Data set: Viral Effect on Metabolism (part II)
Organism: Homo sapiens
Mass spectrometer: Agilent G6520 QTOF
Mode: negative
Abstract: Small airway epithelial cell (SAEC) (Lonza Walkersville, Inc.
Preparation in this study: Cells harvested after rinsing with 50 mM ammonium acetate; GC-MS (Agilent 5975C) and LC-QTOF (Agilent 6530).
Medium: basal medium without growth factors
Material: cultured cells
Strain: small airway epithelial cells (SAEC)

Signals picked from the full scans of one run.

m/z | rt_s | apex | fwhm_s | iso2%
371.086 | 612 | 9.0e3 | 14 | 11
609.184 | 612 | 5.8e3 | 14 | 14
431.107 | 612 | 5.6e3 | 15 | -
837.192 | 613 | 5.5e3 | 16 | -
661.096 | 613 | 4.3e3 | 14 | 59
401.096 | 621 | 3.6e4 | 34 | -
483.099 | 621 | 1.0e4 | 34 | -
505.080 | 623 | 5.6e3 | 34 | -
319.094 | 624 | 1.5e5 | 35 | 6
423.078 | 624 | 1.3e4 | 35 | -
661.172 | 624 | 6.7e3 | 29 | -
402.099 | 624 | 6.5e3 | 33 | -
580.175 | 624 | 5.1e3 | 27 | -
757.251 | 625 | 6.9e4 | 51 | 21
497.171 | 626 | 4.2e5 | 116 | -
1017.333 | 626 | 3.5e4 | 34 | 29
500.171 | 626 | 9.6e3 | 75 | -
779.233 | 628 | 2.3e4 | 26 | -
579.172 | 628 | 1.9e4 | 28 | -
601.155 | 628 | 1.1e4 | 28 | -
237.091 | 629 | 2.9e6 | 62 | 5
475.189 | 629 | 1.4e5 | 42 | 13
499.169 | 629 | 4.9e4 | 115 | -
1039.314 | 629 | 9.8e3 | 25 | 31
235.076 | 629 | 8.6e3 | 38 | -
513.142 | 629 | 6.9e3 | 41 | -
136.007 | 629 | 5.7e3 | 35 | -
648.193 | 629 | 4.8e3 | 33 | -
1123.298 | 630 | 6.5e3 | 25 | -
781.232 | 630 | 5.0e3 | 26 | -
683.155 | 630 | 4.9e3 | 31 | -
388.115 | 631 | 2.0e4 | 36 | -
995.350 | 631 | 5.1e3 | 33 | -
259.073 | 632 | 1.5e5 | 36 | 6
519.153 | 632 | 5.4e4 | 30 | 13
863.217 | 632 | 1.1e4 | 28 | -
685.138 | 632 | 6.3e3 | 30 | -
885.198 | 633 | 7.7e3 | 28 | -
780.235 | 633 | 7.2e3 | 27 | -
603.137 | 634 | 1.1e4 | 31 | -
1145.278 | 634 | 4.4e3 | 25 | -
541.135 | 636 | 1.6e4 | 31 | -
257.055 | 636 | 1.2e4 | 43 | -
425.060 | 636 | 5.2e3 | 36 | -
341.075 | 637 | 3.9e4 | 35 | -
449.161 | 637 | 2.1e4 | 39 | -
907.180 | 637 | 5.1e3 | 29 | -
625.117 | 638 | 1.3e4 | 31 | 18
381.067 | 638 | 8.8e3 | 35 | -
450.163 | 640 | 5.6e3 | 37 | -
299.065 | 641 | 2.1e4 | 34 | -
647.099 | 641 | 9.3e3 | 30 | 16
447.039 | 641 | 7.3e3 | 34 | -
410.096 | 641 | 5.2e3 | 38 | -
731.084 | 641 | 4.1e3 | 22 | 17
507.061 | 642 | 6.6e3 | 36 | -
365.036 | 643 | 2.2e4 | 30 | 8
405.028 | 643 | 1.1e4 | 18 | 11
510.992 | 643 | 5.6e3 | 16 | -
471.001 | 644 | 8.5e3 | 18 | -
432.081 | 644 | 4.1e3 | 22 | -
59.014 | 645 | 2.8e4 | 157 | -
410.987 | 646 | 4.5e3 | 18 | -
576.965 | 646 | 4.5e3 | 15 | -
141.017 | 647 | 1.2e5 | 127 | -
328.983 | 647 | 1.0e4 | 48 | 14
345.012 | 647 | 4.8e3 | 48 | -
246.981 | 648 | 1.7e4 | 52 | -
181.008 | 648 | 9.0e3 | 62 | -
305.023 | 648 | 6.4e3 | 49 | -
368.975 | 648 | 4.3e3 | 41 | -
232.020 | 648 | 4.3e3 | 25 | -
204.970 | 649 | 6.7e3 | 57 | -
210.038 | 649 | 6.5e3 | 48 | -
223.019 | 649 | 5.6e3 | 103 | -
286.972 | 650 | 6.4e3 | 50 | -
352.943 | 650 | 5.2e3 | 43 | -
150.017 | 651 | 1.3e4 | 25 | -
270.942 | 651 | 6.5e3 | 48 | -
400.866 | 653 | 5.1e3 | 39 | -
255.981 | 653 | 4.3e3 | 22 | -
128.035 | 654 | 1.6e5 | 45 | -
228.931 | 655 | 6.9e3 | 47 | -
294.903 | 657 | 1.0e4 | 43 | -
340.106 | 658 | 1.1e4 | 23 | -
462.990 | 658 | 4.9e3 | 30 | -
313.185 | 659 | 8.9e3 | 18 | -
357.026 | 659 | 7.9e3 | 26 | 16
185.090 | 660 | 1.2e4 | 26 | -
167.080 | 660 | 1.2e4 | 39 | -
251.062 | 660 | 5.9e3 | 36 | -
309.103 | 660 | 5.3e3 | 23 | -
145.098 | 661 | 1.2e5 | 53 | -
227.101 | 661 | 2.6e4 | 46 | -
333.065 | 661 | 5.6e3 | 38 | -
267.093 | 662 | 8.1e3 | 38 | -
291.056 | 662 | 7.5e3 | 26 | -
263.068 | 663 | 4.9e3 | 53 | -
146.101 | 664 | 9.3e3 | 48 | -
203.057 | 664 | 4.1e3 | 43 | -
397.019 | 665 | 5.3e3 | 30 | -
188.939 | 667 | 2.1e4 | 51 | -
116.964 | 668 | 4.7e3 | 147 | -
334.895 | 670 | 4.6e3 | 41 | -
122.967 | 671 | 5.9e3 | 52 | -
305.025 | 673 | 5.1e3 | 38 | -
198.965 | 675 | 5.0e3 | 63 | -
176.983 | 679 | 1.4e4 | 127 | -
357.170 | 697 | 6.0e3 | 67 | 14
262.954 | 706 | 4.4e3 | 75 | -
135.030 | 728 | 8.3e3 | 17 | -
156.990 | 733 | 1.0e4 | 67 | -
217.003 | 733 | 6.1e3 | 4 | -
245.043 | 738 | 5.9e3 | 11 | -
151.026 | 748 | 1.1e4 | 24 | -
177.039 | 751 | 4.4e3 | 178 | -
195.051 | 752 | 1.6e4 | 15 | -
487.282 | 755 | 5.4e3 | 78 | 69
154.946 | 758 | 6.6e3 | 127 | -
273.034 | 758 | 4.1e3 | 10 | -
172.957 | 761 | 1.2e4 | 118 | -
247.043 | 761 | 9.6e3 | 128 | -
249.032 | 762 | 5.0e3 | 65 | -
204.913 | 768 | 1.3e4 | 28 | -
220.887 | 770 | 9.5e3 | 27 | -
333.059 | 770 | 8.4e3 | 11 | -
416.268 | 774 | 5.0e3 | 115 | -
176.045 | 775 | 1.0e4 | 154 | -
138.941 | 777 | 1.1e4 | 27 | -
434.296 | 780 | 4.5e3 | 72 | -
154.916 | 783 | 4.1e3 | 27 | -
175.043 | 785 | 7.8e4 | 149 | -
433.295 | 785 | 1.5e4 | 76 | -
122.968 | 787 | 7.2e3 | 29 | -
154.012 | 788 | 5.6e3 | 8 | -
132.030 | 789 | 2.1e4 | 11 | -
208.020 | 790 | 5.5e3 | 19 | -
289.965 | 790 | 4.2e3 | 20 | -
223.994 | 791 | 7.4e3 | 18 | -
301.065 | 791 | 5.5e3 | 6 | -
168.027 | 794 | 6.4e4 | 15 | -
184.001 | 794 | 3.5e4 | 16 | -
353.035 | 794 | 3.4e4 | 11 | -
369.009 | 794 | 1.0e4 | 12 | 19
390.992 | 794 | 9.5e3 | 13 | 22
359.043 | 794 | 8.4e3 | 12 | -
102.056 | 794 | 8.4e3 | 12 | -
544.052 | 794 | 5.3e3 | 12 | 15
538.043 | 794 | 4.4e3 | 11 | -
315.080 | 795 | 9.7e4 | 10 | -
375.017 | 795 | 1.6e4 | 13 | 12
560.025 | 795 | 5.2e3 | 11 | -
522.068 | 795 | 4.4e3 | 10 | -
146.046 | 796 | 7.8e5 | 12 | 1
128.035 | 796 | 8.4e4 | 12 | 1
331.054 | 796 | 6.1e4 | 10 | 9
337.061 | 796 | 2.5e4 | 11 | -
847.110 | 797 | 7.6e3 | 10 | 17
869.091 | 797 | 5.3e3 | 11 | 17
540.052 | 798 | 4.8e4 | 13 | 6
831.135 | 798 | 1.2e4 | 10 | 11
662.100 | 799 | 3.6e4 | 13 | 6
562.033 | 800 | 6.5e3 | 17 | -
578.008 | 802 | 5.7e3 | 15 | -
122.969 | 809 | 6.5e3 | 45 | -
433.295 | 816 | 1.4e4 | 45 | -
407.279 | 818 | 1.0e4 | 45 | -
168.036 | 818 | 4.2e3 | 10 | -
182.058 | 819 | 4.2e3 | 15 | -
247.047 | 821 | 5.4e3 | 44 | -
275.219 | 827 | 4.9e3 | 46 | -
982.994 | 829 | 5.8e4 | 4 | 3
966.997 | 829 | 3.3e4 | 4 | -
982.016 | 829 | 2.2e4 | 88 | -
1033.988 | 829 | 1.8e4 | 4 | -
1040.038 | 829 | 1.5e4 | 4 | -
955.971 | 829 | 1.4e4 | 4 | -
1176.237 | 829 | 8.9e3 | 4 | -
996.011 | 829 | 8.0e3 | 4 | -
806.988 | 829 | 7.6e3 | 22 | -
957.968 | 829 | 4.7e3 | 6 | -
177.042 | 832 | 4.8e3 | 44 | -
188.939 | 833 | 4.3e3 | 43 | -
416.269 | 838 | 5.5e3 | 43 | -
275.122 | 839 | 9.1e3 | 12 | -
154.946 | 839 | 7.5e3 | 43 | -
274.103 | 842 | 4.3e3 | 8 | -
138.941 | 843 | 9.2e3 | 45 | -
249.026 | 843 | 4.5e3 | 37 | -
175.043 | 845 | 8.6e4 | 44 | -
204.913 | 845 | 8.7e3 | 43 | -
220.887 | 845 | 6.4e3 | 43 | -
581.368 | 845 | 5.3e3 | 46 | -
176.056 | 848 | 1.1e4 | 6 | -
138.950 | 848 | 1.0e4 | 6 | -
407.300 | 849 | 8.8e3 | 6 | -
255.247 | 849 | 8.1e3 | 6 | -
249.042 | 849 | 4.1e3 | 6 | -
207.082 | 850 | 3.2e4 | 6 | 6
233.059 | 850 | 4.5e3 | 6 | -
154.956 | 851 | 8.0e3 | 6 | -
220.900 | 851 | 6.7e3 | 6 | -
581.397 | 852 | 5.7e3 | 6 | -
434.318 | 852 | 4.8e3 | 6 | -
188.950 | 852 | 4.1e3 | 6 | -
416.269 | 855 | 5.3e3 | 26 | -
138.941 | 856 | 9.3e3 | 26 | -
204.913 | 856 | 8.1e3 | 23 | -
122.968 | 857 | 5.8e3 | 26 | -
249.027 | 857 | 4.2e3 | 27 | -
154.916 | 857 | 4.1e3 | 7 | -
220.887 | 860 | 6.1e3 | 23 | -
247.049 | 861 | 5.3e3 | 80 | -
253.021 | 864 | 4.7e3 | 26 | -
59.015 | 867 | 4.6e3 | 32 | -
177.041 | 882 | 5.6e3 | 80 | -
344.031 | 883 | 6.2e4 | 17 | 13
272.088 | 883 | 5.0e4 | 15 | -
635.140 | 883 | 4.4e4 | 12 | 16
651.114 | 883 | 3.0e4 | 12 | 21
366.013 | 883 | 1.6e4 | 21 | -
657.122 | 883 | 1.2e4 | 14 | 17
254.076 | 883 | 7.4e3 | 15 | -
695.077 | 883 | 6.2e3 | 14 | 24
387.995 | 883 | 4.3e3 | 24 | -
306.076 | 884 | 1.3e6 | 14 | 6
328.058 | 884 | 9.2e4 | 18 | 7
673.096 | 884 | 1.3e4 | 14 | 25
288.065 | 884 | 7.5e3 | 14 | -
260.088 | 884 | 5.2e3 | 14 | -
160.007 | 884 | 4.6e3 | 14 | -
689.069 | 884 | 4.3e3 | 14 | 32
210.088 | 884 | 4.3e3 | 15 | -
143.046 | 885 | 1.2e4 | 14 | -
128.035 | 885 | 9.4e3 | 15 | -
228.098 | 885 | 7.6e3 | 16 | -
381.987 | 886 | 5.9e3 | 21 | -
350.039 | 887 | 1.2e4 | 21 | -
248.973 | 894 | 1.5e4 | 36 | -
172.036 | 900 | 3.0e4 | 10 | -
367.061 | 900 | 8.8e3 | 10 | -
237.091 | 900 | 4.4e3 | 72 | -
173.033 | 900 | 4.4e3 | 11 | -
345.079 | 901 | 2.7e4 | 10 | 12
383.036 | 901 | 5.1e3 | 10 | 20
204.913 | 904 | 5.7e3 | 62 | -
233.046 | 910 | 4.3e3 | 67 | -
285.045 | 911 | 4.1e3 | 46 | -
338.084 | 912 | 8.1e3 | 10 | 16
329.031 | 919 | 1.1e4 | 12 | -
233.049 | 923 | 4.5e3 | 11 | -
188.056 | 925 | 2.8e4 | 9 | -
174.043 | 926 | 1.0e4 | 8 | -
218.067 | 926 | 8.8e3 | 9 | -
238.978 | 928 | 4.6e3 | 15 | -
161.045 | 930 | 1.9e4 | 9 | -
353.048 | 930 | 8.0e3 | 14 | 10
129.020 | 931 | 7.7e3 | 9 | -
147.030 | 932 | 2.5e4 | 9 | -
613.139 | 932 | 4.6e3 | 10 | -
117.019 | 936 | 6.8e3 | 10 | -
133.014 | 937 | 1.6e5 | 10 | 1
115.004 | 937 | 3.5e4 | 11 | -
71.014 | 937 | 7.2e3 | 9 | -
112.040 | 942 | 7.6e3 | 11 | -
188.981 | 942 | 5.2e3 | 11 | -
606.073 | 946 | 4.7e4 | 11 | 6
644.028 | 946 | 5.3e3 | 12 | -
171.006 | 947 | 1.2e4 | 10 | -
628.055 | 947 | 9.3e3 | 11 | 9
229.012 | 947 | 8.9e3 | 12 | -
289.033 | 950 | 9.1e3 | 14 | -
265.042 | 952 | 5.3e4 | 12 | -
96.970 | 953 | 5.0e3 | 14 | -
565.046 | 955 | 5.6e4 | 11 | 5
259.022 | 955 | 2.3e4 | 16 | -
587.029 | 955 | 7.4e3 | 13 | -
603.002 | 955 | 5.6e3 | 11 | 12
78.959 | 956 | 4.2e3 | 13 | -
322.044 | 960 | 1.8e4 | 10 | -
425.079 | 961 | 8.0e3 | 11 | -
664.115 | 961 | 5.0e3 | 11 | -
323.028 | 971 | 2.9e4 | 12 | -
368.037 | 973 | 2.6e4 | 12 | 3
384.011 | 973 | 1.6e4 | 12 | 10
346.055 | 974 | 2.6e5 | 11 | 2
693.117 | 974 | 1.5e4 | 9 | 7
715.098 | 974 | 5.4e3 | 9 | 11
134.047 | 975 | 6.4e3 | 13 | -
512.081 | 978 | 5.6e3 | 10 | -
534.062 | 978 | 4.9e3 | 9 | -
165.019 | 980 | 7.7e5 | 17 | 1
121.030 | 980 | 6.8e5 | 17 | 1
353.027 | 980 | 1.7e4 | 10 | -
202.975 | 980 | 8.2e3 | 13 | 13
77.040 | 982 | 4.2e4 | 17 | -
187.001 | 982 | 1.9e4 | 13 | -
588.073 | 990 | 6.5e3 | 11 | 7
604.068 | 991 | 6.3e3 | 12 | -
174.948 | 1002 | 1.1e4 | 18 | -
118.952 | 1004 | 4.3e3 | 17 | -
216.928 | 1005 | 4.9e3 | 12 | -
78.960 | 1007 | 7.3e3 | 18 | -
305.064 | 1010 | 4.2e3 | 12 | -
611.143 | 1011 | 3.3e4 | 12 | 15
633.125 | 1011 | 6.4e3 | 12 | 19
317.057 | 1012 | 4.7e3 | 10 | -
384.031 | 1025 | 5.7e3 | 12 | -
362.050 | 1027 | 3.8e4 | 12 | 3
247.055 | 1039 | 5.1e3 | 34 | -
347.039 | 1046 | 4.3e3 | 11 | -
422.086 | 1067 | 5.9e3 | 12 | 10
111.009 | 1067 | 4.3e3 | 11 | -
191.020 | 1068 | 5.4e4 | 12 | -
197.040 | 1069 | 7.5e4 | 11 | -
116.026 | 1069 | 8.9e3 | 11 | -
579.025 | 1080 | 2.1e4 | 11 | 6
601.007 | 1080 | 4.5e3 | 10 | -
434.297 | 1085 | 5.5e3 | 466 | -
129.019 | 1091 | 4.7e3 | 9 | -
402.009 | 1100 | 1.2e4 | 11 | 4
402.994 | 1117 | 2.4e4 | 12 | -
346.055 | 1123 | 5.6e3 | 11 | -
426.021 | 1124 | 2.3e5 | 11 | 3
448.002 | 1124 | 2.8e4 | 12 | 5
441.039 | 1124 | 1.6e4 | 11 | -
463.976 | 1124 | 1.6e4 | 12 | 12
503.998 | 1124 | 4.9e3 | 11 | -
581.368 | 1148 | 6.0e3 | 458 | -
342.044 | 1155 | 1.5e4 | 10 | -
320.062 | 1156 | 6.3e4 | 10 | 3
302.051 | 1156 | 3.6e4 | 10 | 4
358.017 | 1156 | 8.5e3 | 10 | -
240.051 | 1156 | 8.3e3 | 10 | -
338.988 | 1161 | 1.0e4 | 10 | -
463.997 | 1172 | 6.0e3 | 12 | -
442.016 | 1173 | 3.7e4 | 12 | 4
403.555 | 1173 | 4.8e3 | 11 | -
808.117 | 1174 | 6.2e3 | 12 | 15
481.975 | 1196 | 5.0e3 | 11 | -
482.960 | 1206 | 8.7e3 | 11 | -
426.021 | 1215 | 6.5e3 | 16 | -
543.942 | 1215 | 6.0e3 | 16 | 12
505.987 | 1217 | 5.9e4 | 17 | 4
527.964 | 1217 | 1.7e4 | 18 | 12
521.982 | 1267 | 1.3e4 | 13 | 4
543.957 | 1269 | 4.1e3 | 14 | 16
880.022 | 1355 | 5.7e3 | 1203 | -
980.017 | 1429 | 3.3e5 | 1203 | -
335.901 | 1445 | 4.4e3 | 257 | -
396.864 | 1449 | 7.8e3 | 233 | -
337.898 | 1449 | 4.2e3 | 260 | -
116.962 | 1466 | 5.0e3 | 492 | -
474.841 | 1466 | 4.2e3 | 224 | -
194.939 | 1477 | 6.8e3 | 395 | -
286.912 | 1508 | 4.5e3 | 268 | -
258.921 | 1515 | 9.0e3 | 350 | -
336.898 | 1520 | 1.5e4 | 279 | -
310.901 | 1534 | 5.7e3 | 223 | -
292.891 | 1554 | 1.1e4 | 246 | -
232.924 | 1585 | 2.4e4 | 286 | -
233.924 | 1585 | 4.1e3 | 253 | -
173.958 | 1594 | 1.0e4 | 310 | -
172.958 | 1595 | 9.1e4 | 350 | -
154.947 | 1595 | 5.9e4 | 328 | -
174.956 | 1595 | 7.5e3 | 360 | -
136.937 | 1596 | 1.6e4 | 316 | -
155.947 | 1597 | 6.4e3 | 259 | -
156.947 | 1597 | 5.3e3 | 294 | -
186.975 | 1602 | 4.2e3 | 304 | -
416.269 | 1604 | 5.7e3 | 99 | -
459.310 | 1604 | 4.8e3 | 60 | -
315.253 | 1606 | 4.8e3 | 12 | -
285.047 | 1607 | 1.0e4 | 213 | 10
407.280 | 1608 | 2.4e4 | 47 | -
275.220 | 1608 | 2.0e4 | 43 | -
476.335 | 1608 | 5.5e3 | 41 | -
609.351 | 1608 | 4.4e3 | 48 | 30
390.254 | 1609 | 7.8e3 | 53 | -
280.983 | 1609 | 7.4e3 | 30 | -
435.286 | 1609 | 5.6e3 | 49 | -
447.275 | 1609 | 5.2e3 | 72 | -
591.336 | 1609 | 4.4e3 | 45 | -
433.296 | 1610 | 3.6e4 | 45 | -
607.383 | 1610 | 4.9e3 | 114 | -
408.281 | 1611 | 6.6e3 | 42 | -
582.369 | 1611 | 4.2e3 | 58 | -
271.031 | 1611 | 4.2e3 | 106 | -
235.182 | 1612 | 7.2e3 | 27 | -
434.297 | 1613 | 1.0e4 | 52 | -
330.984 | 1613 | 7.0e3 | 16 | -
394.975 | 1613 | 4.7e3 | 11 | -
1120.246 | 1613 | 4.4e3 | 11 | -
1120.134 | 1613 | 4.4e3 | 12 | -
581.368 | 1614 | 1.1e4 | 59 | -
449.290 | 1614 | 5.6e3 | 57 | -
380.975 | 1614 | 4.4e3 | 15 | -
461.297 | 1614 | 4.2e3 | 20 | -
281.249 | 1619 | 7.5e3 | 12 | -
265.148 | 1620 | 2.1e4 | 10 | 6
